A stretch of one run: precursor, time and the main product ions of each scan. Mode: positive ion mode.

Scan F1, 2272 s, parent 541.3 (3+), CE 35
[491.5, 15]
[498.0, 4]
[510.0, 8]
[525.9, 7]
[680.3, 3]
[736.9, 100]

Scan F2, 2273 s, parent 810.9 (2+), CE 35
[666.0, 14]
[680.1, 50]
[681.0, 5]
[722.6, 13]
[727.9, 6]
[736.6, 100]
[737.4, 6]
[787.9, 11]
[788.6, 14]
[793.2, 9]
[801.7, 5]
[994.5, 5]
[1065.5, 7]
[1164.5, 15]
[1165.5, 10]
[1221.6, 6]
[1222.6, 5]

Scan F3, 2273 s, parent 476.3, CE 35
[243.4, 3]
[261.3, 6]
[335.3, 75]
[415.3, 8]
[458.2, 100]

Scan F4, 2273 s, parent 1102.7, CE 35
[339.2, 6]
[357.1, 3]
[485.3, 21]
[486.3, 15]
[487.3, 5]
[504.1, 6]
[598.6, 5]
[607.3, 8]
[608.3, 7]
[633.3, 4]
[647.4, 29]
[648.4, 23]
[665.3, 73]
[666.3, 100]
[713.4, 4]
[745.5, 4]
[746.4, 3]
[835.5, 3]
[891.6, 5]
[892.6, 10]
[893.5, 11]
[971.5, 5]
[989.4, 8]
[1043.4, 4]
[1044.4, 25]
[1074.5, 7]
[1083.9, 10]
[1084.6, 34]

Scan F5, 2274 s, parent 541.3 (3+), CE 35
[491.5, 14]
[498.2, 4]
[509.9, 10]
[525.9, 5]
[680.3, 6]
[736.9, 100]

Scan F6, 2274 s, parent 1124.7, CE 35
[994.6, 5]
[995.6, 8]
[1038.7, 3]
[1065.7, 62]
[1066.7, 100]
[1096.8, 4]
[1105.7, 12]
[1106.7, 27]

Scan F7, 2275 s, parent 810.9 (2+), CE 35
[665.9, 8]
[666.6, 8]
[680.1, 51]
[680.9, 5]
[722.7, 15]
[727.6, 3]
[736.6, 100]
[737.5, 10]
[788.1, 15]
[793.1, 8]
[793.9, 4]
[994.5, 5]
[1065.5, 9]
[1066.5, 3]
[1164.5, 18]
[1165.5, 8]
[1221.5, 6]
[1222.6, 4]

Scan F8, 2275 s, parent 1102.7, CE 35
[339.2, 7]
[391.2, 4]
[485.3, 26]
[486.3, 17]
[487.2, 4]
[504.3, 4]
[598.3, 4]
[607.2, 9]
[608.4, 6]
[632.4, 4]
[647.3, 24]
[648.2, 28]
[665.3, 100]
[666.4, 70]
[745.3, 4]
[834.3, 3]
[891.5, 5]
[892.5, 10]
[893.5, 8]
[970.6, 5]
[971.4, 8]
[989.6, 5]
[1043.4, 9]
[1044.5, 22]
[1083.6, 13]
[1084.7, 35]

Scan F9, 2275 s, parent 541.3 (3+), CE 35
[491.6, 13]
[498.1, 3]
[509.9, 8]
[526.1, 5]
[583.0, 3]
[680.2, 6]
[736.8, 100]
[737.5, 6]

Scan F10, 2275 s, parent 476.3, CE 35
[243.2, 3]
[261.3, 6]
[335.3, 82]
[415.3, 9]
[458.2, 100]

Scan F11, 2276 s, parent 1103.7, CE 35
[339.1, 5]
[340.3, 7]
[391.4, 4]
[485.4, 12]
[486.3, 17]
[487.3, 18]
[505.4, 6]
[537.2, 5]
[608.3, 10]
[609.2, 6]
[647.3, 11]
[648.3, 30]
[649.4, 12]
[665.3, 40]
[666.3, 100]
[667.4, 67]
[747.8, 4]
[892.4, 6]
[893.4, 9]
[894.3, 7]
[971.5, 4]
[972.5, 8]
[990.5, 6]
[1044.4, 8]
[1045.4, 27]
[1075.5, 6]
[1084.7, 11]
[1085.6, 54]

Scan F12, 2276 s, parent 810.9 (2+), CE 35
[666.1, 12]
[680.1, 44]
[681.0, 9]
[722.4, 4]
[723.1, 9]
[727.6, 3]
[736.6, 100]
[737.4, 10]
[788.1, 17]
[788.8, 9]
[793.3, 8]
[801.6, 3]
[994.5, 4]
[1065.4, 7]
[1066.6, 4]
[1164.5, 19]
[1165.5, 11]
[1221.7, 7]
[1222.6, 4]

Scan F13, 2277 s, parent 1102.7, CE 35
[339.3, 5]
[391.3, 4]
[485.3, 23]
[486.3, 15]
[487.4, 4]
[504.3, 4]
[514.4, 5]
[607.4, 8]
[608.4, 7]
[632.4, 4]
[647.3, 27]
[648.3, 25]
[665.3, 100]
[666.3, 67]
[745.4, 4]
[834.5, 3]
[891.5, 5]
[892.4, 10]
[893.3, 5]
[970.4, 5]
[971.5, 5]
[989.5, 6]
[1043.4, 9]
[1044.5, 18]
[1083.5, 16]
[1084.6, 28]

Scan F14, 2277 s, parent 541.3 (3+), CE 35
[491.5, 9]
[498.1, 4]
[509.9, 9]
[526.0, 5]
[680.3, 5]
[736.9, 100]

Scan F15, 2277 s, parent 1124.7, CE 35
[994.6, 6]
[995.7, 7]
[1038.7, 3]
[1065.7, 78]
[1066.6, 100]
[1096.6, 4]
[1105.6, 18]
[1106.7, 24]

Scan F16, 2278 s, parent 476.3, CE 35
[243.3, 4]
[261.4, 6]
[304.2, 3]
[335.3, 90]
[415.1, 11]
[458.2, 100]

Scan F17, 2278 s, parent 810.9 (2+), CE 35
[666.0, 9]
[666.6, 6]
[680.1, 49]
[680.9, 6]
[722.7, 16]
[727.8, 7]
[736.6, 100]
[737.5, 11]
[788.1, 21]
[789.1, 3]
[793.2, 6]
[794.0, 4]
[801.6, 4]
[994.4, 3]
[1065.5, 8]
[1066.5, 4]
[1164.6, 17]
[1165.6, 9]
[1221.6, 7]
[1222.6, 5]

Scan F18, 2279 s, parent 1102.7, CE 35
[339.2, 10]
[357.2, 4]
[372.3, 3]
[391.2, 5]
[485.3, 24]
[486.3, 19]
[487.4, 8]
[504.4, 7]
[607.2, 15]
[608.2, 9]
[632.4, 5]
[647.3, 22]
[648.3, 22]
[665.3, 100]
[666.4, 87]
[745.2, 5]
[834.2, 4]
[891.4, 5]
[892.4, 13]
[893.3, 9]
[971.5, 11]
[989.5, 5]
[1043.5, 7]
[1044.5, 25]
[1083.9, 22]
[1084.7, 36]

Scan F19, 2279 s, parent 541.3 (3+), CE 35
[491.6, 11]
[498.0, 3]
[509.8, 8]
[525.9, 6]
[680.2, 4]
[736.8, 100]
[737.5, 6]

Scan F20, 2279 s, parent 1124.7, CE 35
[994.6, 7]
[995.7, 7]
[1038.8, 4]
[1065.7, 100]
[1066.6, 86]
[1095.7, 4]
[1096.7, 3]
[1105.7, 25]
[1106.7, 23]

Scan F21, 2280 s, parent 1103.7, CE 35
[339.3, 7]
[340.2, 4]
[485.4, 8]
[486.4, 24]
[487.4, 18]
[608.3, 10]
[609.3, 13]
[633.4, 4]
[647.4, 13]
[648.3, 37]
[649.3, 20]
[665.3, 34]
[666.3, 100]
[667.3, 57]
[746.5, 4]
[747.4, 4]
[859.9, 3]
[875.4, 4]
[877.6, 4]
[892.3, 9]
[893.4, 12]
[894.3, 14]
[971.6, 4]
[1044.6, 7]
[1045.5, 34]
[1075.7, 8]
[1084.5, 4]
[1085.7, 47]

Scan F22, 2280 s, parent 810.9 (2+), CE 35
[666.1, 11]
[680.0, 43]
[680.9, 5]
[722.4, 10]
[723.1, 9]
[727.7, 6]
[736.6, 100]
[737.4, 13]
[788.1, 19]
[789.0, 3]
[792.8, 4]
[793.6, 6]
[801.8, 5]
[994.6, 5]
[1065.5, 9]
[1164.6, 19]
[1165.5, 10]
[1221.6, 8]
[1222.6, 5]

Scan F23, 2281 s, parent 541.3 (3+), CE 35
[491.5, 11]
[509.9, 8]
[526.0, 5]
[680.2, 4]
[736.8, 100]
[737.4, 9]

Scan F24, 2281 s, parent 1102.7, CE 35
[339.1, 8]
[391.3, 7]
[485.3, 20]
[486.3, 24]
[487.2, 5]
[504.4, 4]
[514.3, 5]
[607.4, 12]
[608.4, 10]
[647.3, 31]
[648.4, 23]
[665.3, 100]
[666.3, 91]
[713.3, 3]
[746.4, 4]
[834.5, 5]
[835.5, 4]
[859.6, 4]
[891.5, 7]
[892.4, 13]
[893.3, 11]
[971.5, 9]
[989.4, 4]
[1043.4, 9]
[1044.5, 34]
[1074.5, 7]
[1083.8, 18]
[1084.6, 41]

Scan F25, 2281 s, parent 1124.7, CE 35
[995.6, 8]
[1038.7, 3]
[1065.9, 38]
[1066.7, 100]
[1096.7, 4]
[1105.7, 6]
[1106.7, 27]

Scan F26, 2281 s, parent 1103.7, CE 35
[339.2, 9]
[340.1, 8]
[372.3, 9]
[485.3, 13]
[486.3, 25]
[487.2, 16]
[488.3, 6]
[505.2, 7]
[536.0, 7]
[607.4, 5]
[608.3, 12]
[609.3, 8]
[647.4, 16]
[648.3, 41]
[649.3, 29]
[665.2, 42]
[666.3, 100]
[667.3, 86]
[747.6, 6]
[779.4, 5]
[835.5, 5]
[893.5, 12]
[894.4, 8]
[972.3, 15]
[989.4, 7]
[990.5, 9]
[1045.5, 34]
[1085.7, 66]

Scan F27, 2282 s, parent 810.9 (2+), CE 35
[308.3, 4]
[439.3, 4]
[666.0, 22]
[680.1, 92]
[722.7, 28]
[727.7, 5]
[736.3, 100]
[737.0, 93]
[780.3, 3]
[788.1, 27]
[789.0, 4]
[793.1, 14]
[794.0, 6]
[801.5, 7]
[994.4, 6]
[1065.6, 10]
[1066.4, 6]
[1164.5, 27]
[1165.6, 23]
[1221.6, 14]
[1222.6, 6]

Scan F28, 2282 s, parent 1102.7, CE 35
[339.2, 6]
[391.2, 3]
[485.3, 19]
[486.3, 23]
[487.3, 7]
[504.2, 3]
[505.3, 3]
[514.5, 3]
[536.4, 5]
[599.4, 4]
[607.2, 11]
[608.4, 7]
[632.4, 5]
[647.3, 17]
[648.3, 28]
[665.3, 79]
[666.3, 100]
[835.3, 4]
[891.6, 6]
[892.4, 8]
[893.4, 8]
[971.6, 7]
[988.4, 4]
[989.4, 6]
[1043.4, 4]
[1044.5, 24]
[1083.6, 7]
[1084.7, 46]

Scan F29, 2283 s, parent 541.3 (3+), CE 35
[491.5, 12]
[498.0, 3]
[509.9, 9]
[525.7, 7]
[680.1, 5]
[736.8, 100]
[737.5, 6]

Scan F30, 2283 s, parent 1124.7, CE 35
[994.6, 5]
[995.7, 8]
[1038.7, 4]
[1065.7, 69]
[1066.7, 100]
[1096.8, 4]
[1105.7, 15]
[1106.7, 25]

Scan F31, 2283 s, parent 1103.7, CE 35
[339.3, 5]
[340.2, 8]
[485.3, 14]
[486.4, 19]
[487.4, 16]
[504.2, 5]
[505.2, 4]
[607.4, 5]
[608.5, 9]
[609.4, 8]
[618.5, 4]
[633.2, 4]
[647.5, 12]
[648.3, 28]
[649.4, 24]
[665.3, 46]
[666.3, 100]
[667.4, 82]
[746.5, 5]
[747.4, 6]
[835.3, 6]
[892.3, 5]
[893.5, 17]
[894.5, 11]
[972.4, 11]
[989.6, 4]
[1045.5, 47]
[1085.5, 73]

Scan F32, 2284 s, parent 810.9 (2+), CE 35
[308.2, 5]
[456.4, 4]
[626.5, 4]
[666.1, 23]
[679.9, 58]
[680.6, 31]
[722.6, 29]
[723.5, 3]
[727.7, 9]
[736.3, 98]
[737.0, 100]
[788.0, 25]
[788.6, 11]
[792.8, 4]
[793.6, 13]
[801.6, 11]
[994.4, 5]
[995.5, 5]
[1065.6, 17]
[1066.6, 5]
[1164.6, 29]
[1165.6, 19]
[1166.7, 4]
[1221.6, 14]
[1222.7, 8]

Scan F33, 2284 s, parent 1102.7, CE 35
[339.2, 5]
[372.2, 4]
[391.3, 3]
[485.3, 22]
[486.4, 17]
[504.3, 4]
[514.4, 4]
[598.5, 3]
[607.3, 9]
[608.3, 5]
[647.3, 28]
[648.4, 20]
[665.3, 100]
[666.4, 47]
[745.4, 4]
[746.4, 4]
[891.4, 7]
[892.4, 9]
[893.5, 4]
[970.4, 4]
[971.6, 4]
[988.4, 5]
[989.5, 4]
[1043.4, 10]
[1044.5, 16]
[1083.7, 18]
[1084.6, 27]

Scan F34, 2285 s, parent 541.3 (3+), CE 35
[491.6, 14]
[498.1, 4]
[509.9, 8]
[525.9, 6]
[680.3, 5]
[736.9, 100]

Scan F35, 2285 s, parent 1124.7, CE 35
[994.6, 9]
[995.7, 8]
[1037.8, 4]
[1038.7, 4]
[1065.7, 98]
[1066.6, 100]
[1096.7, 5]
[1105.7, 21]
[1106.7, 28]

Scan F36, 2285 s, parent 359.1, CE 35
[344.1, 100]
[345.1, 9]

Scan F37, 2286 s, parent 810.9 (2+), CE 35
[666.0, 11]
[679.8, 27]
[680.5, 24]
[722.4, 6]
[723.2, 7]
[727.6, 5]
[736.6, 100]
[737.5, 9]
[787.9, 11]
[788.6, 11]
[793.2, 8]
[794.0, 4]
[801.7, 5]
[994.5, 5]
[1065.5, 7]
[1164.5, 17]
[1165.5, 9]
[1221.6, 6]
[1222.6, 3]

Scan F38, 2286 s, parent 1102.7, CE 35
[339.3, 8]
[372.3, 3]
[485.4, 23]
[486.3, 14]
[487.3, 3]
[504.2, 3]
[514.3, 4]
[536.3, 4]
[607.3, 10]
[608.4, 4]
[619.4, 3]
[632.4, 4]
[647.4, 27]
[648.3, 16]
[665.3, 100]
[666.3, 44]
[834.1, 4]
[859.5, 3]
[891.5, 9]
[892.4, 11]
[893.3, 5]
[970.4, 5]
[971.5, 5]
[1043.4, 13]
[1044.6, 10]
[1074.7, 3]
[1083.6, 20]
[1084.6, 23]

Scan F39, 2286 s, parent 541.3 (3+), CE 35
[491.6, 14]
[498.1, 4]
[510.0, 10]
[525.8, 6]
[680.4, 6]
[736.8, 100]
[737.5, 11]

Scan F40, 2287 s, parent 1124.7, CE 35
[994.6, 6]
[995.6, 7]
[1038.7, 4]
[1065.7, 69]
[1066.7, 100]
[1096.8, 4]
[1105.7, 16]
[1106.7, 25]

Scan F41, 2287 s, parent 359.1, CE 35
[344.1, 100]
[345.1, 9]

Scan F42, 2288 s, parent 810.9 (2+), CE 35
[666.1, 16]
[680.0, 44]
[680.9, 6]
[722.7, 14]
[728.0, 5]
[736.7, 100]
[737.4, 11]
[788.1, 17]
[788.9, 3]
[792.8, 3]
[793.7, 10]
[801.8, 5]
[994.5, 4]
[1065.5, 8]
[1066.5, 3]
[1164.6, 17]
[1165.6, 10]
[1221.6, 6]
[1222.5, 4]

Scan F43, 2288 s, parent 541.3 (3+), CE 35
[491.6, 11]
[498.1, 5]
[509.9, 11]
[525.8, 6]
[680.4, 6]
[736.8, 100]
[737.4, 7]

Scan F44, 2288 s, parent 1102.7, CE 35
[339.2, 5]
[485.4, 18]
[486.3, 11]
[504.3, 4]
[536.2, 3]
[607.3, 11]
[647.3, 28]
[648.4, 12]
[665.3, 100]
[666.4, 28]
[745.3, 4]
[834.4, 4]
[891.5, 6]
[892.4, 7]
[970.4, 4]
[971.5, 3]
[1043.4, 17]
[1044.4, 6]
[1083.6, 19]
[1084.7, 21]

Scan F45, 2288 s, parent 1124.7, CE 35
[994.6, 7]
[995.6, 6]
[1037.7, 3]
[1038.7, 3]
[1065.7, 100]
[1066.6, 81]
[1096.7, 3]
[1105.7, 24]
[1106.7, 22]

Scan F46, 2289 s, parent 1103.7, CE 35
[339.1, 9]
[485.3, 6]
[486.4, 23]
[487.5, 16]
[504.2, 4]
[505.3, 4]
[506.4, 4]
[607.4, 6]
[608.5, 8]
[609.3, 4]
[633.4, 3]
[647.3, 10]
[648.3, 24]
[649.4, 25]
[665.3, 30]
[666.3, 100]
[667.4, 76]
[747.2, 4]
[836.3, 6]
[875.9, 4]
[893.5, 11]
[894.2, 4]
[972.6, 11]
[990.5, 5]
[1044.8, 6]
[1045.5, 22]
[1075.6, 8]
[1085.6, 54]

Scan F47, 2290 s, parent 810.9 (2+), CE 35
[308.3, 4]
[456.3, 3]
[666.1, 23]
[679.8, 53]
[680.5, 47]
[722.7, 23]
[727.6, 7]
[736.3, 100]
[737.0, 92]
[788.1, 30]
[793.2, 15]
[794.1, 6]
[801.7, 7]
[994.4, 7]
[1065.5, 13]
[1066.5, 6]
[1164.6, 24]
[1165.6, 17]
[1221.6, 14]
[1222.6, 7]
[1223.6, 3]

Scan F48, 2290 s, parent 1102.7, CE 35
[339.2, 8]
[372.3, 4]
[391.3, 3]
[485.3, 20]
[486.3, 17]
[487.4, 8]
[504.3, 6]
[514.3, 4]
[536.2, 3]
[598.4, 3]
[607.4, 9]
[608.5, 6]
[632.3, 4]
[647.3, 24]
[648.3, 24]
[665.4, 90]
[666.3, 100]
[874.5, 3]
[891.6, 4]
[892.5, 10]
[893.4, 7]
[970.5, 3]
[971.6, 10]
[989.6, 5]
[1043.4, 9]
[1044.5, 29]
[1083.7, 13]
[1084.7, 40]

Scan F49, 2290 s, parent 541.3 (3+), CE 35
[491.6, 13]
[498.1, 4]
[510.0, 7]
[525.9, 7]
[680.2, 4]
[736.9, 100]

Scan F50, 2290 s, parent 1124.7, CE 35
[994.6, 7]
[995.7, 7]
[1037.6, 3]
[1038.6, 4]
[1065.6, 100]
[1066.6, 94]
[1095.6, 3]
[1096.6, 4]
[1105.7, 24]
[1106.7, 24]

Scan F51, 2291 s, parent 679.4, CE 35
[263.5, 43]
[284.2, 100]
[306.0, 65]
[381.3, 37]
[467.5, 16]
[492.0, 50]
[537.5, 95]
[567.5, 74]
[583.6, 37]
[628.2, 14]
[635.0, 22]
[638.4, 34]
[661.5, 95]

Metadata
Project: Comparison of leaf metabolites among spinach varieties 2
Repository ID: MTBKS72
